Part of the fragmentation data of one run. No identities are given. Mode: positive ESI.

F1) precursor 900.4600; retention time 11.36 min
m/e;INTENSITY
900.463;21
784.229;9
720.352;27
719.351;75
707.324;19
706.329;27
705.336;20
690.357;28
619.286;10
606.276;26
605.272;100
603.255;50
591.265;10
587.262;9
578.280;24
577.276;68
543.273;9
460.220;19

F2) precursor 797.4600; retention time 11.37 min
m/e;INTENSITY
666.358;50
640.379;34
623.372;38
557.270;41
539.263;52
513.283;28
511.267;31
492.280;28
458.241;27
442.302;30
383.191;29
370.245;29
357.213;32
339.201;40
328.165;27
311.206;40
297.123;100
284.138;57

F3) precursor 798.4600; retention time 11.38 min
m/e;INTENSITY
771.477;38
686.385;84
668.375;67
642.396;100
640.381;53
615.349;17
587.355;24
559.288;15
541.276;21
515.295;15
514.301;18
513.282;20
502.265;40
357.213;16
330.181;90
312.228;67
297.123;15
241.190;23

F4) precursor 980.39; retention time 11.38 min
m/e;INTENSITY
923.459;12
900.453;11
798.258;28
797.261;80
718.337;17
717.339;64
697.199;15
685.178;9
684.184;45
683.178;100
665.173;31
655.185;28
603.255;56
576.263;17
575.260;44
557.246;29
403.196;13
270.124;13

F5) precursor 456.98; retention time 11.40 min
m/e;INTENSITY
456.976;100
350.318;6
140.068;31
115.087;11
107.967;10
107.879;5
80.948;6
70.066;20
70.013;5
69.046;7

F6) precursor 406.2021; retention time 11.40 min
m/e;INTENSITY
406.202;24
313.144;8
213.121;13
212.118;100
195.091;4

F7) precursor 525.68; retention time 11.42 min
m/e;INTENSITY
525.675;87
516.670;19
511.170;28
510.670;100
510.172;50
509.670;76
501.664;25
498.180;22
497.680;48
497.181;36
496.678;42
495.673;22
483.175;23
482.675;71
482.172;24
481.674;50
439.140;23
184.073;77

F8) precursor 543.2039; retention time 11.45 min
m/e;INTENSITY
543.207;100
499.300;8
457.167;16
439.156;15
411.963;7
371.131;31
353.118;13
340.291;7
299.740;7
281.097;8
267.083;15
234.014;7
187.991;7
92.107;16
80.948;11
74.028;6
55.912;5

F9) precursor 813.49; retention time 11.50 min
m/e;INTENSITY
813.488;30
785.489;20
701.401;33
700.402;63
683.398;20
682.389;41
657.412;34
656.410;79
655.396;18
654.393;39
587.351;22
543.330;17
527.299;16
502.263;49
330.181;100
326.243;47
241.190;32
156.102;18

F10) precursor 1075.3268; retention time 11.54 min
m/e;INTENSITY
991.359;53
990.352;100
989.355;38
988.331;10
749.650;6
716.475;6
460.724;6

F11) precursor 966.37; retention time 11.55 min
m/e;INTENSITY
886.443;24
797.259;54
784.247;26
783.245;55
717.334;49
704.322;26
703.318;63
684.186;25
683.181;76
670.169;34
669.166;100
655.188;26
641.171;32
603.257;37
589.239;43
575.260;35
561.245;43
270.123;24

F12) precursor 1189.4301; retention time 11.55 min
m/e;INTENSITY
797.264;26
783.251;20
717.337;15
703.324;21
683.184;46
670.173;15
669.164;42
666.175;14
665.171;35
655.191;14
651.159;38
641.172;17
603.251;21
589.239;18
407.193;45
393.177;54
308.125;100
280.130;47

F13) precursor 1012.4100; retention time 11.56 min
m/e;INTENSITY
980.382;35
815.287;31
799.253;27
798.262;44
797.259;94
784.248;28
783.246;87
718.341;32
717.334;69
703.317;53
701.207;38
685.180;35
684.184;42
683.180;100
669.170;65
655.188;33
603.257;43
575.264;32

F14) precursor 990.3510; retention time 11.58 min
m/e;INTENSITY
990.351;100
988.347;7
962.362;4
524.658;1
369.913;1
225.136;1
124.921;1
108.861;1
92.107;3

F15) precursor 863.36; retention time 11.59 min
m/e;INTENSITY
863.365;24
835.366;49
750.281;39
732.272;27
707.290;36
706.292;100
705.274;29
704.272;58
665.265;22
626.365;25
580.175;53
578.195;22
554.195;22
543.253;28
525.244;37
497.252;31
408.091;75
298.212;89

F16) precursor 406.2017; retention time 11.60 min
m/e;INTENSITY
406.202;22
313.144;9
213.121;13
212.118;100

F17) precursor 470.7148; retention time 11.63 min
m/e;INTENSITY
470.715;100
462.211;12
461.707;23
457.220;11
456.717;20
443.723;17
443.222;57
442.720;77
421.198;4
406.691;9
400.680;4
400.185;29
399.683;62
389.184;4
337.651;8
146.060;10
70.066;4

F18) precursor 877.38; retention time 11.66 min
m/e;INTENSITY
877.380;27
849.385;25
765.300;32
764.296;77
746.287;36
721.310;32
720.306;80
719.294;20
718.291;56
665.265;25
640.381;19
580.176;59
557.271;25
539.261;33
511.266;24
408.091;100
312.228;80
241.191;26

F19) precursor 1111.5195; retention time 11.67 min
m/e;INTENSITY
1080.240;10
705.324;12
605.269;14
604.256;14
603.253;12
591.256;53
577.274;12
573.243;35
563.260;35
446.201;12
407.193;33
393.175;12
309.129;12
308.126;100
280.130;75
200.139;14
115.087;13
92.099;26

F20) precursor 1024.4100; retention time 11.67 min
m/e;INTENSITY
1022.338;45
1006.374;53
1005.371;100
1004.357;18
993.379;13
992.370;57
991.351;91
990.359;44
822.188;18
798.265;17
797.263;72
771.276;14
770.268;39
768.269;47
717.334;53
683.180;70
603.258;20
575.261;19

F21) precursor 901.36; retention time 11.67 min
m/e;INTENSITY
901.361;19
771.269;38
770.266;100
769.271;28
768.269;10
719.350;5
605.271;6

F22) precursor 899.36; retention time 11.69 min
m/e;INTENSITY
899.362;19
769.270;38
768.268;100

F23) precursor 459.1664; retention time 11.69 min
m/e;INTENSITY
414.132;13
413.133;9
404.127;5
403.126;100
402.127;88
394.121;55
393.122;42
373.171;5
362.664;6
362.164;34
361.662;68
353.660;10
353.158;45
352.657;93
338.660;14
289.137;5
225.969;7
224.164;22

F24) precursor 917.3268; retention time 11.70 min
m/e;INTENSITY
787.238;39
786.237;100
785.243;34
784.243;9
705.312;10
704.306;23
562.273;12
561.270;28
428.125;7

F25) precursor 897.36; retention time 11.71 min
m/e;INTENSITY
880.382;22
879.378;42
851.383;23
787.233;26
786.231;100
785.236;44
784.232;88
768.269;83
767.296;30
766.294;60
748.283;36
723.307;33
722.305;67
720.294;37
704.304;40
582.175;28
410.089;48
312.227;56

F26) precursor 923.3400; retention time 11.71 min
m/e;INTENSITY
879.385;5
793.250;7
792.248;14
791.248;4
771.269;38
770.266;100
769.271;27
768.268;14
722.299;5
720.302;6
312.227;6

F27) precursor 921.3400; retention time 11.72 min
m/e;INTENSITY
903.331;4
877.381;4
791.248;7
790.246;17
789.237;7
788.240;5
786.224;4
770.267;11
769.271;34
768.268;100
720.307;5

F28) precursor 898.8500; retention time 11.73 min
m/e;INTENSITY
769.270;16
768.268;100

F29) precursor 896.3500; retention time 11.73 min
m/e;INTENSITY
880.381;26
879.378;57
851.384;26
786.233;50
785.236;25
784.232;100
766.294;69
748.284;52
723.308;32
722.306;84
721.306;34
720.295;50
704.306;31
582.176;44
539.259;29
410.089;51
408.091;25
312.228;68

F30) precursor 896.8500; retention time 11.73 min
m/e;INTENSITY
880.383;29
879.379;45
851.387;26
786.233;66
785.235;40
784.233;100
767.299;34
766.294;66
748.285;35
723.309;31
722.306;71
721.303;28
720.295;41
704.304;33
582.175;31
539.261;24
410.089;54
312.228;57

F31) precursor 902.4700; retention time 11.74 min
m/e;INTENSITY
772.272;11
771.269;52
770.266;100

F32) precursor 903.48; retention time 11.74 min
m/e;INTENSITY
773.273;6
772.272;32
771.269;100
770.266;25

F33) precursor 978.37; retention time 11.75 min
m/e;INTENSITY
802.204;34
800.206;22
798.262;26
797.261;77
785.238;27
784.235;71
770.268;20
768.268;40
718.341;24
717.334;64
704.308;18
684.184;33
683.180;100
665.171;24
655.188;34
603.255;45
575.261;42
403.198;18

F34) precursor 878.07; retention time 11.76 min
m/e;INTENSITY
766.296;62
764.294;60
748.290;31
746.286;31
722.308;55
721.306;27
720.297;92
718.289;37
666.362;26
582.175;30
580.175;45
557.272;35
539.260;46
511.267;28
410.091;54
408.091;81
312.227;100
156.102;26

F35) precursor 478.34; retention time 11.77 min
m/e;INTENSITY
478.337;94
461.330;14
460.326;45
443.319;5
442.316;19
428.297;6
368.311;14
367.307;50
331.304;5
330.300;18
313.293;5
312.289;20
294.278;5
289.292;20
288.289;100
271.282;17
270.279;80
252.268;7

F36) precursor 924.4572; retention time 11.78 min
m/e;INTENSITY
924.458;100
843.558;3
771.266;18
770.266;41
460.705;3
386.816;3
293.685;3
92.989;3
86.998;3
70.886;3

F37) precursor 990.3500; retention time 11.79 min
m/e;INTENSITY
990.353;100
161.877;5
115.086;5
77.057;4
76.054;4

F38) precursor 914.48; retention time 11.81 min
m/e;INTENSITY
914.480;10
896.467;5
784.235;100
733.369;9
720.349;18
719.351;47
705.334;12
704.306;18
606.279;18
605.271;66
603.258;12
591.258;11
578.281;9
577.276;28
563.263;6
561.274;14
543.267;10
460.220;13

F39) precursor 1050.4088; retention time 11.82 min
m/e;INTENSITY
1050.409;72
1048.404;8
1019.385;49
1018.383;100
1017.389;33
1016.389;9

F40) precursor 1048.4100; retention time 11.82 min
m/e;INTENSITY
1048.410;98
1017.387;55
1016.383;100

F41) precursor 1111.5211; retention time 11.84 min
m/e;INTENSITY
719.349;21
606.273;17
605.271;56
588.265;9
587.261;34
578.276;13
577.277;53
559.264;18
543.271;15
460.217;18
393.177;51
365.183;17
309.128;10
308.125;100
280.130;45
221.128;19
200.139;20
115.087;14

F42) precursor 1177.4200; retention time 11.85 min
m/e;INTENSITY
785.247;13
703.318;13
671.164;36
653.155;24
643.167;14
589.238;21
562.247;15
561.244;29
543.233;21
393.178;49
371.170;17
309.128;19
308.125;100
280.130;62
207.112;14
200.139;23
173.071;13
115.087;14

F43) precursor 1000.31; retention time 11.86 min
m/e;INTENSITY
800.257;28
799.255;54
718.336;37
717.335;62
686.177;39
685.180;100
684.181;35
683.181;56
667.168;28
657.186;38
604.258;30
603.255;88
576.266;45
575.260;88
557.251;25
403.196;44
385.186;31
270.122;34

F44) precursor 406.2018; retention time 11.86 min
m/e;INTENSITY
406.203;21
313.144;7
213.121;14
212.118;100
195.091;4

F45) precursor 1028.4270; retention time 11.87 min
m/e;INTENSITY
799.255;35
731.345;41
717.335;49
699.196;64
685.180;73
671.198;29
617.271;41
603.253;56
590.286;33
589.276;47
576.265;34
575.262;59
417.213;26
270.123;41
225.102;30
221.128;32
173.071;32
115.087;100

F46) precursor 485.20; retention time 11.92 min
m/e;INTENSITY
485.198;19
314.276;25
313.273;100

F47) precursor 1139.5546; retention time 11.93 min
m/e;INTENSITY
734.361;7
733.363;10
619.286;47
602.280;10
601.277;26
592.293;9
591.292;54
573.279;19
557.287;9
408.197;7
407.193;48
379.198;12
363.147;9
308.125;100
280.130;46
221.127;12
214.155;8
193.133;9

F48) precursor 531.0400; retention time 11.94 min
m/e;INTENSITY
516.678;9
511.171;10
510.671;14
510.170;5
504.191;5
503.688;13
482.673;11
455.972;23
311.259;19
275.018;5
263.016;9
252.021;12
251.017;100
250.009;19
172.099;5
133.086;12
92.106;6
89.060;5

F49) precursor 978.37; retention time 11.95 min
m/e;INTENSITY
798.265;39
797.263;54
783.248;17
717.329;64
697.193;11
684.187;11
683.174;100
669.178;17
665.172;14
655.181;18
606.271;9
603.257;37
575.258;19
557.254;12
385.186;10
270.122;15
225.102;15
165.138;8

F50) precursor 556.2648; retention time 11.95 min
m/e;INTENSITY
471.183;62
453.172;71
385.146;68
367.136;100
308.125;13
299.110;68
281.099;72
280.130;18
213.073;13
195.062;19
184.073;59
182.154;13
86.097;10

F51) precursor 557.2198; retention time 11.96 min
m/e;INTENSITY
557.220;100
472.187;4
471.183;20
454.175;5
453.173;23
386.149;5
385.146;24
368.141;6
367.136;37
300.113;7
299.110;28
282.103;5
281.099;40
280.131;4
213.073;7
195.063;16
184.073;13
86.097;5

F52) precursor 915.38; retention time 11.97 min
m/e;INTENSITY
915.372;18
785.285;39
784.282;100
783.286;32
782.285;12
733.362;5
719.351;6
619.284;4
618.272;6
617.272;13
605.271;7
604.260;5
603.256;11

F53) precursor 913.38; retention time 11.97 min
m/e;INTENSITY
913.378;19
783.286;39
782.283;100
719.349;4
617.270;14
605.268;4
603.257;13
585.246;5

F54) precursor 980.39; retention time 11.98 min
m/e;INTENSITY
900.460;14
798.263;27
797.260;66
718.337;28
717.335;64
697.197;18
684.185;34
683.181;100
665.171;23
655.188;34
604.258;13
603.256;41
576.265;19
575.261;43
557.249;15
403.197;16
385.186;12
270.123;15

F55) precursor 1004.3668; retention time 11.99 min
m/e;INTENSITY
1004.367;100
1002.367;10
977.383;1
976.371;4
975.380;1
948.374;1
932.384;1
447.208;1
92.099;2

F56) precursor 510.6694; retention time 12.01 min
m/e;INTENSITY
510.670;89
502.166;13
501.665;20
500.664;13
497.175;9
496.673;20
496.171;10
495.673;11
483.676;20
483.176;42
482.675;100
482.177;39
481.675;56
469.707;11
440.138;34
439.139;24
418.115;9
339.289;43

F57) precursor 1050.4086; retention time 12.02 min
m/e;INTENSITY
1050.408;73
1019.380;50
1018.380;100
1017.378;39
669.854;6
194.862;4
168.203;4

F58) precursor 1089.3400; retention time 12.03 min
m/e;INTENSITY
1005.368;48
1004.366;100
1003.371;36
1002.365;15
603.254;5
575.260;6
115.087;5

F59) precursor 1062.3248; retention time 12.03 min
m/e;INTENSITY
1031.377;8
1030.390;11
1005.367;42
1004.367;100
1003.370;44
1002.368;42
92.107;9

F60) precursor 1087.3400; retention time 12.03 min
m/e;INTENSITY
1004.369;10
1003.370;53
1002.367;100

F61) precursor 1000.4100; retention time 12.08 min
m/e;INTENSITY
800.253;48
799.256;81
797.259;22
719.341;14
718.337;44
717.332;61
686.180;40
685.180;100
683.183;36
671.166;22
657.188;26
604.259;23
603.257;51
576.264;25
575.260;56
403.196;29
385.185;22
270.123;23

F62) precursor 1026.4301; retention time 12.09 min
m/e;INTENSITY
995.407;23
994.408;10
914.468;22
815.288;13
798.262;28
797.261;83
779.259;11
718.336;28
717.334;53
703.325;13
697.197;12
684.184;28
683.181;100
655.188;11
603.257;35
575.263;34
557.252;14
270.123;14

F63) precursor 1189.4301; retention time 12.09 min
m/e;INTENSITY
1005.367;10
1002.382;11
797.261;36
784.246;12
783.248;38
703.317;15
683.181;61
669.167;57
665.170;41
651.159;34
641.166;11
603.255;15
589.245;11
561.243;15
407.194;38
393.176;43
308.124;100
280.131;44

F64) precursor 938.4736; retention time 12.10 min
m/e;INTENSITY
938.475;100
848.849;5
158.801;3
142.916;3
92.107;10

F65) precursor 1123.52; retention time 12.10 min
m/e;INTENSITY
1004.363;5
796.542;4
717.335;4
700.308;4
604.253;23
603.255;62
585.247;26
506.202;5
407.193;21
391.102;13
379.197;13
308.125;100
280.130;52
221.128;16
214.155;20
193.133;7
165.139;5
115.087;8

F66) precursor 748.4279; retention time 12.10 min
m/e;INTENSITY
629.139;4
618.341;31
617.334;100
577.515;23
269.035;5
245.301;4
214.826;4
153.039;4
97.102;4
95.086;6
92.099;17
69.070;4

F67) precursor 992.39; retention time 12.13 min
m/e;INTENSITY
992.379;16
798.258;32
797.260;70
718.336;32
717.334;57
685.179;14
684.182;42
683.181;100
669.168;14
665.173;28
655.189;29
604.256;15
603.255;55
576.266;15
575.261;52
557.252;24
403.197;22
270.125;14

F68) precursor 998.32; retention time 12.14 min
m/e;INTENSITY
998.307;31
982.384;30
939.473;100
938.477;78
813.274;35
811.277;31
799.255;62
798.273;42
797.260;62
731.352;31
718.336;33
717.335;99
685.176;62
684.184;38
683.181;96
603.255;58
575.259;72
557.254;30

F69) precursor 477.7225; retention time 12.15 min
m/e;INTENSITY
477.723;100
469.220;6
468.717;17
464.228;6
463.724;11
450.729;11
450.230;44
449.727;69
449.208;4
407.690;5
407.192;23
406.691;48
400.191;5
396.193;6
184.074;4
146.060;6
140.068;11
80.948;5

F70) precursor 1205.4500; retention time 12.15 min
m/e;INTENSITY
731.348;10
699.196;20
685.179;15
681.189;15
617.272;12
589.276;20
575.260;10
571.266;14
407.194;15
399.202;14
393.178;28
309.128;16
308.125;100
280.130;59
270.124;10
221.128;17
200.139;13
115.087;12

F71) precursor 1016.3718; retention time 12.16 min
m/e;INTENSITY
1016.370;100
989.388;4
718.340;4
576.268;5
575.260;4
403.201;5
385.188;3
370.660;3
270.124;3
217.228;3
179.095;2
174.156;3
115.087;13
92.106;12
83.060;3

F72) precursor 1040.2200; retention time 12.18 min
m/e;INTENSITY
961.300;28
960.296;27
799.256;24
783.244;36
703.322;44
670.173;35
669.164;100
651.158;27
641.167;53
589.239;79
572.123;26
562.249;37
561.244;95
543.233;29
389.182;33
371.172;30
270.122;22
225.102;21

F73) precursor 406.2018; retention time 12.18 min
m/e;INTENSITY
406.201;23
313.145;8
213.122;15
212.118;100
195.092;4
73.029;4

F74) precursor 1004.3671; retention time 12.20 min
m/e;INTENSITY
1004.366;100
1002.365;9
817.769;2
744.710;2
661.881;3
179.158;2
147.152;2
75.041;2

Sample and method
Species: Theonella swinhoei
Instrument: Q Exactive
Preparation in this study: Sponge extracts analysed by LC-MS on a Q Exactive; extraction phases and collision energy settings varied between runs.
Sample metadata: material: sponge tissue
Study: Theonella swinhoei (white chemotype)
Accession: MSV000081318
